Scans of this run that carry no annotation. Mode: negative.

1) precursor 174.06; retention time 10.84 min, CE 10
52.70 49
52.92 44
53.06 46
67.94 55
68.05 54
74.06 64
93.64 53
96.16 53
109.99 55
118.03 53
121.69 53
130.07 66
159.03 100

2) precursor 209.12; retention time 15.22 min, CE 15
54.91 7
59.01 82
60.02 100
79.86 7
89.05 7
92.68 14
125.34 8
135.98 6
190.24 7
194.05 8
204.29 7
209.01 9
209.08 38
209.12 50

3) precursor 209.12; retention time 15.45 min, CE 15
59.01 58
65.81 35
92.68 82
101.87 39
121.11 37
128.82 37
138.06 40
165.09 43
165.13 55
209.05 99
209.12 100

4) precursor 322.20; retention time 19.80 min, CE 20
51.85 42
92.68 100
92.68 95
97.54 47
127.07 44
158.62 46
186.33 46
192.53 58
196.48 43
216.21 46
306.11 53
322.17 79
322.21 91

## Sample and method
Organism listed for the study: Nicotiana tabacum
Sample: dev stage: Dedifferentiated cell; cultivar: SR1; tissue: Dedifferentiated Cellular calli
Dataset: The hormonome datasets from callus cultures of tobacco (Nicotiana tabacum)
